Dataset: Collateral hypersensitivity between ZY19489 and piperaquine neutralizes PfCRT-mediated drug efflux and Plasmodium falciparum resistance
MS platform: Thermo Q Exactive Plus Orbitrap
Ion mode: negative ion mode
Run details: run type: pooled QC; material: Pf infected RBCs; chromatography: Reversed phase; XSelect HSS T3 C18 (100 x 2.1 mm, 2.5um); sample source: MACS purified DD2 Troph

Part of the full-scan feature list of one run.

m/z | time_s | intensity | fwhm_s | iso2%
742.069 | 854 | 6.6e5 | 6 | 6
201.077 | 856 | 1.4e6 | 2 | -
246.062 | 856 | 7.0e5 | 6 | -
402.995 | 857 | 8.0e5 | 5 | -
214.181 | 857 | 1.3e6 | 8 | -
201.077 | 858 | 1.9e6 | 4 | 1
156.946 | 859 | 5.0e6 | 9 | -
194.927 | 859 | 1.5e6 | 2 | -
191.020 | 860 | 1.3e6 | 12 | -
194.927 | 860 | 8.4e6 | 2 | -
155.071 | 860 | 3.4e6 | 6 | -
173.082 | 860 | 1.4e6 | 4 | -
194.927 | 862 | 9.5e6 | 4 | 9
272.924 | 862 | 7.9e6 | 7 | 4
155.071 | 862 | 5.6e6 | 2 | -
448.888 | 862 | 1.8e6 | 7 | 4
173.082 | 862 | 1.6e6 | 7 | -
218.140 | 862 | 8.8e5 | 93 | -
115.040 | 863 | 1.3e6 | 8 | -
174.957 | 863 | 3.1e7 | 3 | -
246.062 | 863 | 1.0e6 | 2 | -
155.071 | 864 | 9.0e6 | 2 | -
191.093 | 864 | 8.4e5 | 4 | -
246.062 | 865 | 1.6e6 | 4 | -
264.943 | 867 | 9.1e5 | 2 | -
155.071 | 869 | 1.2e7 | 5 | 1
166.975 | 869 | 2.3e6 | 2 | -
298.070 | 869 | 1.3e6 | 6 | 2
191.093 | 869 | 9.5e5 | 7 | -
111.082 | 869 | 2.8e6 | 11 | -
264.942 | 869 | 1.5e6 | 5 | 5
131.071 | 869 | 7.0e5 | 7 | -
342.939 | 870 | 7.2e5 | 6 | -
174.957 | 870 | 2.0e7 | 9 | -
155.071 | 870 | 1.1e7 | 4 | 1
166.975 | 870 | 2.6e6 | 3 | 1
165.019 | 872 | 2.0e6 | 3 | -
173.082 | 872 | 1.8e6 | 4 | -
155.071 | 873 | 8.6e6 | 3 | -
175.097 | 873 | 2.7e6 | 2 | -
159.103 | 873 | 8.1e5 | 17 | -
171.067 | 873 | 6.8e5 | 7 | -
276.988 | 875 | 1.2e6 | 2 | -
175.097 | 876 | 5.1e6 | 2 | 1
426.023 | 876 | 4.9e6 | 6 | 2
276.988 | 876 | 1.5e6 | 4 | 2
601.987 | 876 | 8.5e5 | 5 | 3
145.087 | 878 | 2.7e6 | 3 | -
156.946 | 879 | 1.5e6 | 21 | -
143.035 | 881 | 2.2e6 | 2 | -
145.087 | 882 | 5.2e6 | 7 | 1
155.071 | 885 | 6.8e6 | 6 | -
143.035 | 886 | 1.9e7 | 7 | 1
173.082 | 886 | 1.1e6 | 5 | -
155.071 | 887 | 5.5e6 | 3 | -
175.097 | 889 | 8.3e5 | 16 | -
268.119 | 892 | 1.9e6 | 6 | -
159.103 | 892 | 8.7e5 | 13 | -
211.098 | 892 | 7.2e5 | 7 | -
174.957 | 893 | 1.0e7 | 8 | -
422.088 | 893 | 9.5e5 | 5 | 4
232.155 | 893 | 7.6e5 | 18 | -
198.077 | 895 | 1.0e6 | 3 | -
159.103 | 898 | 9.5e5 | 8 | -
357.156 | 899 | 2.6e6 | 5 | 1
297.134 | 899 | 1.5e6 | 5 | -
155.071 | 907 | 2.9e6 | 4 | -
159.103 | 907 | 2.5e6 | 5 | -
141.017 | 907 | 1.2e6 | 64 | -
357.156 | 909 | 3.6e6 | 6 | 2
157.087 | 909 | 2.7e6 | 3 | -
297.134 | 909 | 1.8e6 | 6 | -
305.045 | 909 | 1.9e6 | 5 | 6
157.087 | 910 | 6.8e6 | 2 | -
160.106 | 912 | 1.8e6 | 4 | -
203.110 | 912 | 1.4e6 | 4 | -
159.102 | 913 | 3.6e7 | 4 | 1
273.113 | 913 | 7.2e5 | 7 | 20
265.127 | 913 | 6.7e5 | 8 | -
157.087 | 914 | 1.4e7 | 11 | 1
155.072 | 914 | 6.2e6 | 5 | -
327.199 | 914 | 7.5e5 | 5 | -
205.105 | 914 | 6.5e5 | 8 | 11
160.106 | 916 | 2.6e6 | 2 | -
155.072 | 916 | 7.8e6 | 7 | 1
288.182 | 917 | 3.9e6 | 14 | 1
165.019 | 919 | 2.3e6 | 3 | -
156.103 | 920 | 1.3e6 | 22 | -
274.166 | 920 | 7.8e5 | 18 | -
121.030 | 920 | 7.2e5 | 12 | -
145.087 | 922 | 4.1e6 | 2 | -
320.062 | 922 | 2.1e6 | 6 | 2
187.098 | 922 | 1.2e6 | 9 | -
156.946 | 922 | 9.7e5 | 30 | -
174.957 | 923 | 8.0e6 | 18 | -
343.140 | 923 | 3.3e6 | 6 | 1
231.087 | 923 | 8.4e5 | 5 | -
357.156 | 923 | 2.8e7 | 6 | 2
297.134 | 923 | 9.9e6 | 6 | 1
159.102 | 923 | 9.3e6 | 2 | -
333.111 | 924 | 1.4e6 | 6 | 31
144.067 | 925 | 3.0e6 | 3 | -
145.087 | 926 | 1.1e7 | 7 | 1
225.113 | 926 | 1.7e6 | 2 | -
225.113 | 929 | 2.1e6 | 4 | -
610.114 | 930 | 1.0e6 | 7 | 7
481.978 | 935 | 3.1e6 | 7 | 3
297.134 | 937 | 7.3e6 | 9 | 1
357.156 | 937 | 4.7e6 | 9 | 2
343.140 | 937 | 7.8e5 | 9 | 6
521.983 | 941 | 2.2e6 | 7 | 3
264.952 | 945 | 3.0e7 | 4 | 2
482.961 | 946 | 9.1e6 | 7 | 3
530.911 | 946 | 7.2e6 | 5 | 4
440.916 | 946 | 1.6e6 | 7 | -
748.921 | 946 | 1.2e6 | 5 | 6
286.934 | 946 | 7.8e5 | 8 | -
527.970 | 953 | 1.2e6 | 9 | 3
681.953 | 953 | 1.1e6 | 8 | 4
505.988 | 953 | 4.2e7 | 7 | 3
480.982 | 956 | 2.1e6 | 6 | 3
489.994 | 958 | 8.0e5 | 7 | 2
286.239 | 962 | 9.7e5 | 8 | 1
301.250 | 968 | 9.4e5 | 10 | 1
297.135 | 975 | 1.8e6 | 7 | 1
357.156 | 975 | 1.5e6 | 7 | 2
319.213 | 1000 | 6.9e5 | 6 | 2
286.239 | 1003 | 9.4e5 | 10 | 1
406.281 | 1005 | 8.9e5 | 9 | 3
318.154 | 1027 | 7.1e5 | 9 | 2
300.255 | 1039 | 7.4e6 | 3 | -
286.239 | 1040 | 1.6e6 | 9 | 1
406.279 | 1041 | 1.5e6 | 8 | 2
405.283 | 1041 | 6.9e5 | 8 | -
300.255 | 1041 | 9.8e6 | 6 | 1
288.182 | 1047 | 6.0e6 | 8 | 1
274.166 | 1047 | 7.3e5 | 8 | -
310.239 | 1049 | 6.8e5 | 7 | 2
270.244 | 1050 | 3.3e6 | 13 | 1
284.223 | 1052 | 7.1e5 | 8 | 1
284.187 | 1053 | 8.2e5 | 7 | -
272.187 | 1056 | 1.6e6 | 8 | 1
399.323 | 1061 | 1.3e6 | 10 | 3
353.050 | 1067 | 6.9e6 | 5 | 4
353.281 | 1067 | 1.0e6 | 7 | 2
274.203 | 1070 | 8.9e5 | 9 | -
270.244 | 1072 | 3.1e6 | 7 | 1
275.027 | 1075 | 5.6e6 | 5 | 36
254.140 | 1076 | 9.5e6 | 4 | 1
469.292 | 1077 | 3.0e6 | 5 | 3
284.187 | 1077 | 8.6e5 | 6 | -
455.313 | 1077 | 7.2e5 | 8 | 4
453.298 | 1078 | 2.3e7 | 4 | 4
332.170 | 1078 | 6.9e6 | 8 | 2
475.279 | 1078 | 1.8e6 | 5 | 4
308.148 | 1078 | 9.1e5 | 9 | -
436.319 | 1078 | 8.0e5 | 5 | -
525.355 | 1078 | 7.7e5 | 6 | 4
360.162 | 1078 | 7.5e5 | 7 | 8
300.255 | 1079 | 4.8e6 | 7 | 1
331.174 | 1079 | 3.3e6 | 9 | -
264.197 | 1079 | 1.3e6 | 3 | -
457.329 | 1079 | 6.8e5 | 6 | -
264.197 | 1082 | 2.2e6 | 6 | 1
353.282 | 1083 | 7.0e5 | 7 | -
499.304 | 1084 | 7.7e5 | 6 | 4
340.213 | 1085 | 2.3e6 | 7 | 1
272.151 | 1085 | 1.2e6 | 6 | -
308.128 | 1085 | 8.1e5 | 6 | 32
385.308 | 1087 | 7.4e5 | 9 | -
253.156 | 1087 | 7.1e5 | 12 | -
282.208 | 1089 | 2.4e6 | 6 | 1
342.229 | 1089 | 8.7e5 | 9 | -
292.177 | 1091 | 8.4e5 | 8 | -
270.135 | 1093 | 4.4e6 | 5 | 1
406.279 | 1093 | 1.0e6 | 6 | -
284.260 | 1094 | 2.9e7 | 2 | -
300.254 | 1094 | 8.8e6 | 6 | 1
266.176 | 1095 | 1.8e6 | 6 | -
359.292 | 1095 | 8.9e5 | 8 | -
284.260 | 1096 | 4.6e7 | 5 | 1
346.277 | 1096 | 3.5e6 | 6 | 6
390.285 | 1096 | 2.3e6 | 6 | 2
389.288 | 1096 | 1.1e6 | 6 | 36
345.281 | 1096 | 8.5e5 | 6 | 70
569.527 | 1096 | 8.5e5 | 5 | 7
298.202 | 1097 | 3.7e6 | 6 | 1
348.165 | 1099 | 9.9e5 | 8 | 4
466.293 | 1099 | 8.0e5 | 5 | 4
288.181 | 1100 | 3.0e6 | 7 | -
340.213 | 1102 | 2.5e6 | 6 | 2
253.192 | 1104 | 1.1e6 | 5 | -
453.298 | 1107 | 1.1e7 | 4 | 4
332.170 | 1107 | 4.3e6 | 7 | 1
331.174 | 1107 | 2.1e6 | 7 | 27
475.279 | 1107 | 1.3e6 | 5 | 3
443.314 | 1107 | 7.9e5 | 5 | -
467.313 | 1109 | 9.4e5 | 5 | -
469.329 | 1109 | 8.8e5 | 7 | -
272.151 | 1110 | 1.2e6 | 5 | -
